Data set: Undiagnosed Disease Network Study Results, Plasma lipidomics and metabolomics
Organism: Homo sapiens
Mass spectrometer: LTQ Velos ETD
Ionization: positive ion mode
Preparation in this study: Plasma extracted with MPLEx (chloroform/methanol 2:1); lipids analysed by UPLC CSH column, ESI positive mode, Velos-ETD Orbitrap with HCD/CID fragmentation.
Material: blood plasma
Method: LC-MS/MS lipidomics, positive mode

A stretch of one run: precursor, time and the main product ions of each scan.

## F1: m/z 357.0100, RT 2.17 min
241.0747, 12; 247.1595, 8; 253.0907, 7; 257.1747, 7; 267.2129, 9; 295.0254, 41; 296.9178, 65; 297.9087, 6; 309.9642, 7; 311.0149, 100; 312.0678, 7; 313.1241, 13; 321.1822, 7; 338.1148, 13; 339.1072, 83; 340.0249, 13

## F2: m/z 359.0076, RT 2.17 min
193.2046, 6; 231.1373, 4; 243.0730, 14; 247.1812, 23; 296.0903, 4; 297.0238, 47; 298.0746, 11; 298.9673, 82; 299.9017, 4; 312.1737, 15; 313.0170, 100; 314.0415, 8; 315.0644, 21; 317.1686, 6; 324.1346, 6; 339.9969, 15; 341.0177, 98; 342.2253, 19

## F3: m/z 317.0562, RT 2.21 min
239.1487, 2; 271.0842, 35; 271.7555, 2; 273.1613, 2; 289.0657, 15; 299.1640, 26; 300.2150, 4; 317.0561, 100

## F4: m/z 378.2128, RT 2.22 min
97.0415, 18; 99.0903, 22; 101.1222, 12; 111.1408, 12; 113.1168, 12; 115.0137, 20; 123.0319, 12; 131.0770, 4; 141.0298, 10; 157.0774, 19; 159.0792, 5; 177.1564, 4; 248.1480, 12; 251.7597, 4; 258.7174, 6; 274.0713, 5; 280.7243, 7; 315.2499, 9; 318.2166, 7; 319.0615, 4; 332.0862, 10; 333.0027, 24; 334.1708, 5; 343.1718, 14; 354.8825, 19; 360.1216, 33; 361.1492, 45; 369.3988, 100

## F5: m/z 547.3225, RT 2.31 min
133.0721, 8; 177.0606, 9; 283.1734, 6; 309.2878, 6; 327.2092, 6; 397.2754, 7; 401.1747, 5; 415.1682, 6; 416.2117, 5; 417.2096, 15; 441.3119, 5; 443.3115, 6; 459.3136, 14; 470.2972, 5; 483.3027, 6; 484.3195, 10; 485.3703, 6; 487.2330, 9; 489.2308, 11; 501.3296, 10; 502.3139, 10; 503.2868, 21; 511.2899, 13; 512.2900, 23; 528.5526, 17; 529.2972, 100; 530.2144, 76; 538.6901, 21

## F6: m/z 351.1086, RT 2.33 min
123.0942, 10; 141.0382, 5; 165.2010, 5; 171.1919, 9; 193.2119, 7; 201.1900, 4; 211.1250, 4; 221.1633, 6; 223.1432, 7; 249.2650, 6; 263.1422, 5; 265.1291, 4; 277.2763, 8; 287.3047, 6; 289.2841, 11; 291.1218, 9; 293.1253, 19; 305.3566, 21; 309.1432, 24; 315.2773, 17; 316.1424, 6; 319.1124, 10; 323.3793, 5; 324.3459, 6; 333.1839, 100; 334.2024, 11

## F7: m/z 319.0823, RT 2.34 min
98.9820, 14; 100.0318, 5; 109.0977, 9; 115.1013, 6; 137.1761, 7; 157.0641, 17; 169.0971, 7; 177.1398, 6; 181.1703, 6; 191.1556, 5; 199.2519, 5; 223.1458, 5; 231.1768, 6; 235.1741, 5; 241.1552, 12; 257.3092, 5; 259.1850, 5; 261.2318, 6; 263.3022, 5; 273.2262, 22; 277.1115, 10; 283.2217, 16; 284.0050, 9; 287.1727, 9; 291.1668, 9; 300.3287, 6; 301.1570, 100; 302.1670, 80

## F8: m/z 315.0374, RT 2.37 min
219.1236, 6; 255.1522, 10; 269.1994, 24; 273.2318, 6; 279.2654, 6; 283.0127, 100; 283.9637, 5; 287.0974, 10; 296.2497, 5; 297.1440, 70; 298.1796, 11

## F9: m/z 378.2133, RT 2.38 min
88.0930, 31; 95.1036, 11; 97.1236, 36; 99.0314, 50; 101.0864, 28; 111.1323, 18; 113.0980, 34; 114.9907, 32; 123.0200, 21; 137.1389, 13; 139.1175, 8; 141.1594, 16; 143.1305, 6; 155.0980, 12; 157.0751, 45; 197.1439, 7; 231.0754, 12; 248.1234, 19; 261.1572, 8; 318.3013, 8; 322.0834, 7; 333.2689, 8; 336.3025, 7; 342.0414, 11; 343.1220, 26; 360.1363, 98; 361.1481, 100; 369.3770, 37

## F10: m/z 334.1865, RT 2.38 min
97.0919, 22; 99.1153, 13; 101.0866, 21; 111.1116, 6; 113.1002, 19; 115.0525, 18; 123.0375, 13; 137.1235, 4; 149.0570, 8; 157.1503, 13; 167.0673, 9; 169.0601, 21; 171.1586, 19; 204.2050, 4; 243.0250, 5; 257.1538, 9; 258.2460, 4; 259.2778, 6; 271.0585, 10; 276.2021, 6; 283.1042, 5; 289.1820, 8; 298.2435, 10; 299.2253, 23; 302.2724, 13; 316.2316, 42; 317.1544, 100; 325.3633, 5

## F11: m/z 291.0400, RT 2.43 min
127.0054, 7; 165.0025, 13; 213.0656, 72; 227.0768, 5; 255.1622, 4; 258.9976, 100; 273.0680, 46; 274.1053, 16

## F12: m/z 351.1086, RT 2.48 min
123.0367, 6; 219.1498, 5; 289.3321, 7; 291.0071, 6; 293.2734, 12; 305.0975, 11; 315.3653, 13; 323.1703, 4; 333.2368, 100; 334.2012, 5

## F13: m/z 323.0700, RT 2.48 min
97.0049, 23; 101.0598, 5; 127.0157, 100; 149.0365, 8; 167.0472, 13; 179.0471, 7; 197.0578, 65; 227.0684, 55; 245.0788, 48; 273.0295, 17

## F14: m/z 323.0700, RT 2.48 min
197.0356, 22; 227.0493, 27; 245.0341, 100; 272.9884, 18; 277.1905, 5; 290.9835, 73; 305.0616, 63

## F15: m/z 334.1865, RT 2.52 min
97.1133, 30; 99.0993, 18; 101.1151, 27; 113.0697, 20; 123.0628, 7; 125.1056, 8; 131.1285, 7; 149.1503, 9; 155.0682, 8; 157.1235, 24; 167.1885, 12; 169.0981, 24; 171.1927, 20; 204.1792, 6; 215.1352, 9; 257.1976, 6; 267.2257, 8; 271.1972, 8; 274.1221, 16; 288.3414, 7; 289.3120, 6; 290.2313, 6; 291.1087, 11; 299.1918, 25; 301.1583, 6; 302.1590, 79; 316.2271, 33; 317.1475, 100

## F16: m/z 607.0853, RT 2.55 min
315.0131, 100; 477.3116, 7; 525.1891, 5; 547.3505, 8; 589.3486, 8

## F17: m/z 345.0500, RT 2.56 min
104.9924, 24; 148.9977, 2; 180.9789, 3; 219.0400, 3; 227.0686, 3; 249.0506, 4; 262.9820, 36; 313.0222, 8; 345.0482, 100

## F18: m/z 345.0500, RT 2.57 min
262.9557, 100; 313.0014, 19; 327.1768, 11; 328.1663, 11

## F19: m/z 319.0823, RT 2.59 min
97.0647, 13; 98.8592, 9; 99.0439, 18; 100.0474, 14; 132.9876, 31; 147.0033, 25; 154.9680, 10; 201.2534, 10; 205.0454, 18; 205.0842, 21; 231.0990, 27; 231.1348, 20; 259.1151, 100; 287.1061, 16; 287.1304, 18

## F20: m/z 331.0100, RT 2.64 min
98.9847, 1; 103.0129, 1; 104.9924, 7; 132.9873, 1; 147.0043, 1; 164.9291, 1; 173.0193, 2; 180.9045, 1; 189.0500, 1; 231.0618, 1; 248.9670, 1; 249.1084, 3; 262.9822, 3; 271.0516, 1; 271.0920, 3; 273.1078, 2; 298.9853, 3; 331.0119, 100

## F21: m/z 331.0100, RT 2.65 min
161.0681, 4; 175.0087, 12; 189.0940, 5; 199.1470, 5; 203.0058, 14; 215.1313, 6; 217.1635, 7; 227.0668, 6; 228.9847, 5; 231.0710, 4; 235.1822, 5; 243.1011, 5; 247.9932, 9; 249.0182, 63; 253.0531, 24; 255.0396, 7; 257.1080, 6; 263.0456, 17; 271.1285, 27; 273.1765, 11; 285.1704, 11; 287.1708, 8; 295.1876, 8; 298.0875, 6; 298.9904, 100; 312.1188, 8; 313.1168, 66; 314.1407, 7

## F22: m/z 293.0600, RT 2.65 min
97.0048, 13; 119.0704, 5; 128.9537, 100; 167.0471, 5; 179.0683, 5; 197.0578, 23; 205.1564, 5; 215.0684, 25; 233.1153, 8; 243.0188, 7; 275.1627, 4

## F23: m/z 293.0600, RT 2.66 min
123.0290, 6; 128.9185, 43; 177.2103, 5; 179.0518, 5; 191.1259, 4; 193.2015, 5; 197.0746, 43; 205.2138, 15; 211.0929, 6; 215.0475, 86; 231.1696, 5; 233.2003, 19; 235.2024, 8; 237.0589, 4; 243.0093, 18; 247.2572, 5; 257.2646, 4; 260.1966, 4; 261.0479, 100; 275.0596, 81; 276.1715, 5

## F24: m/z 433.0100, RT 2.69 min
104.9924, 47; 133.0864, 4; 186.9959, 100; 268.9162, 9; 268.9991, 18

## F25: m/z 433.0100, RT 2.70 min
268.9555, 100; 350.9884, 17; 415.2652, 21; 416.2776, 7

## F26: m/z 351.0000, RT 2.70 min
104.9924, 42; 123.0419, 22; 137.0576, 5; 165.0524, 5; 179.0682, 5; 186.9124, 100; 186.9958, 69; 187.0347, 13; 193.0842, 10; 209.0794, 4; 223.0943, 5; 237.1107, 20; 249.1477, 11; 263.1256, 11; 263.1609, 4; 268.9159, 62; 269.0726, 7; 291.1210, 28; 291.1582, 9; 293.1379, 7; 319.1168, 9

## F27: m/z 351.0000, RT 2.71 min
123.0471, 8; 179.0843, 6; 181.0753, 5; 193.0854, 9; 235.1535, 4; 237.0612, 20; 249.1950, 15; 251.2164, 11; 263.1249, 15; 268.9772, 100; 277.1285, 7; 289.2360, 4; 291.1323, 43; 293.1159, 18; 305.2961, 5; 307.2509, 5; 319.1237, 21; 333.2025, 33

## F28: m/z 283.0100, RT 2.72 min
123.0418, 1; 133.0864, 2; 195.0999, 1; 195.1355, 1; 209.0793, 3; 225.0742, 1; 265.1057, 1; 265.1428, 1; 283.0117, 100

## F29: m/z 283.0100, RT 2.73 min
89.0582, 48; 123.0263, 36; 125.0922, 5; 133.0468, 79; 135.0415, 8; 137.1640, 8; 139.0632, 11; 167.1636, 7; 169.1211, 9; 177.1140, 79; 179.1635, 8; 181.1234, 9; 193.0597, 7; 195.0946, 55; 201.0761, 17; 205.0737, 15; 209.0638, 99; 211.0636, 7; 221.1350, 15; 223.0760, 37; 225.0088, 33; 237.1613, 20; 239.0428, 19; 247.1294, 13; 251.0635, 13; 255.1414, 10; 265.1529, 100; 266.1530, 7

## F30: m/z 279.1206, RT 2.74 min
103.1371, 7; 123.1084, 13; 151.1336, 5; 165.1881, 8; 177.1398, 6; 179.1919, 6; 181.1421, 4; 191.1100, 53; 197.1234, 13; 201.0774, 7; 205.1127, 15; 207.2473, 5; 215.1364, 6; 217.1599, 9; 219.1471, 17; 221.1134, 23; 233.0934, 16; 235.1521, 12; 237.2496, 5; 243.2809, 12; 247.0450, 8; 251.1769, 15; 261.1067, 100; 261.9305, 5
